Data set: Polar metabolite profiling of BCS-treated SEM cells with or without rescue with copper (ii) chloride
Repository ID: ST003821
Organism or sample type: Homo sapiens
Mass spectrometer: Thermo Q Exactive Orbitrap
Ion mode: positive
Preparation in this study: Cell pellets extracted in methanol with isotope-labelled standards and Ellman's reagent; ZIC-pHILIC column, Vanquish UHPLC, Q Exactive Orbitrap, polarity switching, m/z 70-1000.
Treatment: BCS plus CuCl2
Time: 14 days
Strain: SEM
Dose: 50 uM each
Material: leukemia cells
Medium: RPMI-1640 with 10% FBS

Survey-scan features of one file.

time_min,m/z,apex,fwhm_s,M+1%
8.32,351.009,2.9e5,9,-
8.32,283.078,2.9e5,21,-
8.32,607.058,2.7e5,12,-
8.32,296.097,2.7e5,10,-
8.32,353.098,2.6e5,7,-
8.32,79.007,2.6e5,12,-
8.32,434.934,2.6e5,9,-
8.32,139.039,2.6e5,10,-
8.32,162.040,2.4e5,9,-
8.32,113.023,2.4e5,9,-
8.32,191.067,2.3e5,19,-
8.32,183.029,2.2e5,7,-
8.32,344.040,2.1e5,12,-
8.32,331.065,2.1e5,10,-
8.32,201.040,2.0e5,7,-
8.32,662.057,2.0e5,10,-
8.32,293.098,1.9e5,15,-
8.32,169.050,1.9e5,6,-
8.32,125.023,1.8e5,6,-
8.32,384.148,1.8e5,10,-
8.32,152.016,1.6e5,62,-
8.32,551.062,1.6e5,7,-
8.32,117.070,1.6e5,9,-
8.32,276.195,1.6e5,19,-
8.32,142.134,1.5e5,47,-
8.32,299.075,1.5e5,10,-
8.32,354.102,1.5e5,7,-
8.32,193.134,1.5e5,27,-
8.32,139.075,1.5e5,7,-
8.32,213.039,1.4e5,6,-
8.32,163.039,1.4e5,7,-
8.32,196.060,1.2e5,43,-
8.32,270.116,1.2e5,41,-
8.32,78.785,1.1e5,9,-
8.34,239.139,7.8e5,25,-
8.34,359.012,6.6e5,9,-
8.34,202.071,6.2e5,18,-
8.34,292.102,6.1e5,10,-
8.34,143.034,5.9e5,12,-
8.34,146.165,5.9e5,28,-
8.34,199.072,4.3e5,13,-
8.34,221.065,3.6e5,13,-
8.34,168.077,3.4e5,15,-
8.34,264.071,3.3e5,9,-
8.34,142.050,3.3e5,27,-
8.34,257.066,3.2e5,9,-
8.34,208.045,2.9e5,10,-
8.34,100.039,2.7e5,10,-
8.34,151.039,2.7e5,10,-
8.34,181.061,2.5e5,10,-
8.34,219.057,2.4e5,25,-
8.34,342.102,2.3e5,12,-
8.34,268.103,2.1e5,12,-
8.34,121.028,2.0e5,13,-
8.34,127.039,2.0e5,7,-
8.34,161.056,1.6e5,7,-
8.34,350.107,1.6e5,19,-
8.34,274.056,1.6e5,13,-
8.34,178.035,1.5e5,22,-
8.34,256.103,1.5e5,7,-
8.34,326.144,1.5e5,6,-
8.34,123.044,1.5e5,6,-
8.34,311.179,1.5e5,7,-
8.34,361.075,1.3e5,6,-
8.34,313.175,1.3e5,29,-
8.34,214.180,1.3e5,53,-
8.34,343.064,1.2e5,10,-
8.37,319.041,5.6e5,9,-
8.37,117.114,5.0e5,16,-
8.37,262.092,4.7e5,22,-
8.37,118.050,3.9e5,10,-
8.37,810.128,3.9e5,12,-
8.37,243.048,3.8e5,31,-
8.37,263.087,3.7e5,13,-
8.37,238.092,3.3e5,24,-
8.37,147.040,3.3e5,6,-
8.37,153.090,3.2e5,16,-
8.37,114.055,2.3e5,18,-
8.37,273.058,2.3e5,27,-
8.37,347.057,2.1e5,18,-
8.37,289.053,2.0e5,9,-
8.37,134.045,1.9e5,25,-
8.37,150.076,1.8e5,25,-
8.37,472.238,1.5e5,7,-
8.37,317.047,1.4e5,12,-
8.37,406.130,1.4e5,18,-
8.37,189.123,1.3e5,33,-
8.37,236.998,1.3e5,7,-
8.37,147.076,1.3e5,27,-
8.39,258.110,5.8e5,12,-
8.39,319.076,4.5e5,10,-
8.39,250.051,3.4e5,15,-
8.39,192.087,3.3e5,13,-
8.39,134.081,1.8e5,13,-
8.39,236.150,1.4e5,13,-
8.42,236.014,3.1e5,21,-
8.44,162.076,4.2e5,49,-
8.44,322.105,2.4e5,9,-
8.44,275.135,9.7e4,11,-
8.44,174.088,7.5e4,8,-
8.44,159.076,6.6e4,15,-
8.47,277.102,2.7e5,27,-
8.47,612.996,7.5e4,8,-
8.47,308.133,6.8e4,8,-
8.47,261.120,6.3e4,9,-
8.49,141.999,7.2e5,15,-
8.49,314.084,4.2e5,11,-
8.49,666.129,2.2e5,12,-
8.49,213.087,2.1e5,13,-
8.49,123.989,2.0e5,12,-
8.49,301.031,1.4e5,9,-
8.49,367.092,1.3e5,12,-
8.49,209.003,6.8e4,8,-
8.52,183.076,1.7e5,15,-
8.52,185.963,1.2e5,13,-
8.52,206.194,1.0e5,52,-
8.52,370.167,7.8e4,10,-
8.52,188.128,7.7e4,13,-
8.52,386.162,7.2e4,11,-
8.52,286.249,6.8e4,12,-
8.52,307.026,6.6e4,8,-
8.52,302.098,6.2e4,9,-
8.54,164.067,1.3e5,18,-
8.54,302.243,1.0e5,12,-
8.54,275.124,1.0e5,8,-
8.54,112.039,7.1e4,8,-
8.57,231.047,3.6e5,9,-
8.59,332.095,7.6e5,10,-
8.59,370.986,2.3e5,7,-
8.59,205.118,2.1e5,12,-
8.59,261.072,1.1e5,12,-
8.59,346.123,9.2e4,9,-
8.59,186.149,6.5e4,12,-
8.62,293.010,7.3e5,22,-
8.62,274.092,6.1e5,13,12
8.62,211.019,5.7e5,22,-
8.62,467.043,2.5e5,9,-
8.62,191.103,2.2e5,10,-
8.62,292.014,1.8e5,21,-
8.62,348.068,1.8e5,9,-
8.62,302.086,1.8e5,12,-
8.62,187.108,1.8e5,13,-
8.62,226.993,1.6e5,19,-
8.62,377.052,1.2e5,16,-
8.62,308.984,9.7e4,6,-
8.62,146.118,9.5e4,15,-
8.62,366.031,9.4e4,6,-
8.62,563.108,9.4e4,7,-
8.62,159.113,7.9e4,65,-
8.64,288.055,5.7e5,18,-
8.64,132.059,5.2e5,18,-
8.64,292.102,4.9e5,12,-
8.64,197.056,3.4e5,12,-
8.64,466.046,1.5e5,16,-
8.64,287.058,1.4e5,19,-
8.64,415.083,1.2e5,12,-
8.64,441.269,9.4e4,15,-
8.64,194.066,6.8e4,13,-
8.66,114.055,8.5e5,6,-
8.66,247.093,7.2e5,10,-
8.66,441.170,2.9e5,4,-
8.66,393.101,2.3e5,10,-
8.66,167.045,2.0e5,10,-
8.66,255.058,1.9e5,13,-
8.66,192.138,1.1e5,64,-
8.66,294.099,9.5e4,7,-
8.66,390.086,7.5e4,7,-
8.69,385.051,6.3e5,12,-
8.69,379.043,6.0e5,9,-
8.69,362.073,6.0e5,10,-
8.69,465.156,5.8e5,9,-
8.69,124.073,4.5e5,10,-
8.69,397.039,3.3e5,12,-
8.69,459.149,3.0e5,10,-
8.69,366.131,2.6e5,10,-
8.69,537.102,2.6e5,10,-
8.69,475.017,2.3e5,9,-
8.69,378.046,2.0e5,7,-
8.69,84.044,1.8e5,9,-
8.69,401.213,1.6e5,19,-
8.69,407.109,1.6e5,7,-
8.69,464.158,1.6e5,6,-
8.69,239.128,1.3e5,73,-
8.69,177.055,1.3e5,61,-
8.69,536.165,1.3e5,76,-
8.69,111.055,1.0e5,21,-
8.69,681.476,9.7e4,44,-
8.69,414.123,9.2e4,7,-
8.69,212.106,9.2e4,13,-
8.69,171.101,8.4e4,27,-
8.69,119.086,8.3e4,43,-
8.69,396.197,8.3e4,19,-
8.69,173.092,7.7e4,12,-
8.69,143.107,7.0e4,18,-
8.69,327.077,6.6e4,19,-
8.71,357.117,5.2e5,10,-
8.71,379.029,5.0e5,9,-
8.71,196.064,4.5e5,10,-
8.71,306.098,4.2e5,10,-
8.71,471.149,4.1e5,9,-
